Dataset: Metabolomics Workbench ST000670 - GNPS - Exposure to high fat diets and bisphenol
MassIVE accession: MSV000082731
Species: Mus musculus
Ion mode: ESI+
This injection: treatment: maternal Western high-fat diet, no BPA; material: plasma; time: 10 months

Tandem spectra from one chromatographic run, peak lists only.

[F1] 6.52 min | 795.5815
184.073 | 174; 185.076 | 12; 579.534 | 999; 623.498 | 16; 626.519 | 17; 649.515 | 18; 747.492 | 21; 758.565 | 13; 759.574 | 18; 778.559 | 133; 780.551 | 11; 781.553 | 21; 782.561 | 17; 784.583 | 169; 785.586 | 39; 790.570 | 416; 795.590 | 440

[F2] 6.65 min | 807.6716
124.999 | 15; 184.073 | 999; 185.075 | 18; 624.503 | 14; 748.493 | 19; 784.596 | 20; 789.623 | 26; 802.582 | 15; 805.042 | 27

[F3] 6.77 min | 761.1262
86.097 | 35; 125.000 | 81; 184.073 | 999; 184.851 | 20; 184.864 | 19; 184.960 | 46; 185.075 | 167; 496.338 | 22; 497.342 | 11; 758.142 | 31; 759.149 | 66

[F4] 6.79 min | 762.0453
86.097 | 23; 125.000 | 54; 184.073 | 999; 185.076 | 271; 186.077 | 45; 758.567 | 53; 759.144 | 34; 760.149 | 21

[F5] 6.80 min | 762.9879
86.096 | 12; 124.999 | 33; 184.073 | 999; 185.076 | 304; 186.077 | 118; 760.146 | 31

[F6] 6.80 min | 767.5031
184.072 | 226; 185.076 | 62; 186.078 | 42; 187.080 | 11; 578.523 | 11; 579.533 | 153; 626.521 | 124; 760.591 | 13; 762.592 | 80; 763.595 | 48; 764.594 | 999

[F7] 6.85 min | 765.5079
184.072 | 213; 185.075 | 77; 186.077 | 70; 187.080 | 13; 579.536 | 22; 580.536 | 216; 624.541 | 18; 762.586 | 27; 763.590 | 999

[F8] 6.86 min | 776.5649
184.072 | 123; 185.078 | 17; 186.075 | 10; 385.272 | 14; 387.285 | 51; 388.263 | 18; 389.306 | 49; 390.275 | 12; 579.538 | 19; 580.537 | 232; 624.501 | 19; 624.534 | 20; 635.536 | 340; 763.594 | 123; 764.599 | 19; 765.602 | 361; 766.572 | 9; 776.562 | 999

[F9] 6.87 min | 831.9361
146.981 | 33; 184.072 | 445; 185.075 | 36; 341.306 | 23; 389.298 | 16; 489.236 | 16; 506.356 | 14; 627.531 | 68; 635.538 | 79; 649.512 | 739; 773.504 | 761; 776.568 | 283; 786.602 | 14; 810.596 | 999; 811.601 | 965; 812.604 | 200; 813.614 | 23; 829.937 | 23

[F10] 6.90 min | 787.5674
86.097 | 23; 125.000 | 60; 184.073 | 999; 184.850 | 18; 184.865 | 13; 184.960 | 48; 185.075 | 299; 524.370 | 18; 525.373 | 24; 604.536 | 15; 785.081 | 137

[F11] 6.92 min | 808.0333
124.999 | 36; 184.073 | 999; 185.076 | 39; 502.325 | 14; 506.356 | 21; 524.367 | 35; 603.532 | 38; 625.513 | 66; 749.508 | 96; 786.597 | 839; 787.602 | 498; 788.606 | 211

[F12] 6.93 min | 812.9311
86.097 | 17; 125.000 | 42; 184.073 | 999; 185.076 | 413; 186.077 | 178; 808.582 | 26; 810.005 | 100

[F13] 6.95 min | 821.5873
184.072 | 354; 185.075 | 58; 186.077 | 36; 526.325 | 17; 649.511 | 45; 773.505 | 55; 786.595 | 19; 810.598 | 372; 811.607 | 95; 812.604 | 26; 813.608 | 45; 814.611 | 999

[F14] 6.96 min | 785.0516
125.001 | 28; 167.053 | 64; 184.072 | 999; 185.077 | 61; 186.078 | 14; 223.061 | 17; 225.040 | 27; 239.095 | 35; 283.030 | 41; 299.061 | 526; 342.993 | 13; 344.977 | 110; 359.027 | 85; 415.035 | 116; 503.106 | 164; 519.137 | 122; 536.164 | 429; 783.071 | 17

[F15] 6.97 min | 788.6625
86.097 | 18; 125.000 | 45; 184.073 | 999; 185.076 | 438; 186.078 | 220; 786.079 | 118

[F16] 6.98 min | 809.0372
146.981 | 53; 184.073 | 999; 185.076 | 42; 603.536 | 81; 604.536 | 36; 625.515 | 264; 626.517 | 182; 649.511 | 25; 749.508 | 310; 750.510 | 229; 773.503 | 27; 786.601 | 356; 787.600 | 238; 788.602 | 145; 789.607 | 51; 791.639 | 24; 797.614 | 35; 798.602 | 130

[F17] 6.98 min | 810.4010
86.097 | 29; 125.000 | 72; 184.073 | 999; 184.850 | 26; 184.863 | 43; 184.959 | 71; 185.066 | 60; 185.167 | 50; 506.357 | 20; 524.369 | 65; 526.327 | 27; 627.532 | 19; 808.003 | 226; 808.575 | 26

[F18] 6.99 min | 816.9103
125.000 | 42; 184.073 | 827; 184.959 | 11; 185.073 | 19; 341.300 | 12; 506.356 | 24; 524.367 | 41; 526.328 | 23; 627.521 | 11; 654.593 | 10; 758.571 | 11; 810.598 | 999

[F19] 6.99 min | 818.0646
184.072 | 567; 502.325 | 288; 503.329 | 94; 506.359 | 411; 507.359 | 116; 526.325 | 364; 527.331 | 129; 603.528 | 102; 627.533 | 107; 633.548 | 70; 677.549 | 321; 760.579 | 95; 786.587 | 81; 787.607 | 79; 808.587 | 117; 810.601 | 999; 811.594 | 168; 818.068 | 95

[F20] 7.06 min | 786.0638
86.097 | 22; 124.999 | 57; 184.073 | 999; 184.851 | 19; 184.864 | 15; 184.960 | 52; 185.067 | 20; 185.166 | 18; 502.328 | 17; 506.360 | 13; 524.370 | 44; 603.532 | 18; 627.532 | 31; 784.080 | 159

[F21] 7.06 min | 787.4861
86.097 | 21; 124.999 | 51; 184.073 | 999; 184.851 | 14; 184.960 | 48; 185.075 | 287; 524.369 | 19; 525.372 | 23; 785.080 | 146

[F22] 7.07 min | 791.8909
124.999 | 35; 184.072 | 827; 185.075 | 200; 186.076 | 46; 187.080 | 16; 502.330 | 13; 503.331 | 13; 524.371 | 24; 525.372 | 20; 603.531 | 20; 604.542 | 27; 629.584 | 16; 650.517 | 21; 651.531 | 44; 749.508 | 10; 774.597 | 40; 786.592 | 32; 787.599 | 999

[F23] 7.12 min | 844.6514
184.073 | 145; 603.534 | 84; 744.575 | 69; 786.602 | 999; 844.642 | 332

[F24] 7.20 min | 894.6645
184.073 | 133; 796.619 | 176; 836.616 | 999; 894.668 | 185

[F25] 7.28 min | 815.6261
184.072 | 169; 185.075 | 37; 186.077 | 25; 653.548 | 90; 794.601 | 250; 815.624 | 999

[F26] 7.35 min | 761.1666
124.999 | 23; 184.072 | 999; 185.075 | 98; 337.273 | 175; 579.536 | 17; 599.500 | 153; 617.512 | 134; 634.538 | 126; 759.152 | 21

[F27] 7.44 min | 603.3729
121.026 | 15; 149.023 | 999; 167.033 | 65; 191.080 | 12; 209.081 | 15; 264.260 | 12; 265.271 | 21; 279.116 | 19; 279.158 | 125; 391.282 | 251; 586.434 | 30

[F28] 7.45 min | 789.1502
86.097 | 17; 124.999 | 37; 184.073 | 999; 185.076 | 133; 786.093 | 16; 787.086 | 49

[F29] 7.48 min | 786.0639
124.999 | 19; 184.073 | 999; 185.076 | 15; 264.269 | 11; 576.572 | 22; 602.522 | 12; 613.557 | 22; 615.566 | 122; 726.513 | 18; 727.521 | 11; 738.622 | 48; 754.574 | 19; 756.581 | 171; 762.603 | 15; 784.107 | 15

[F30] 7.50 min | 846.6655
184.072 | 146; 788.615 | 999; 816.636 | 227; 846.661 | 293
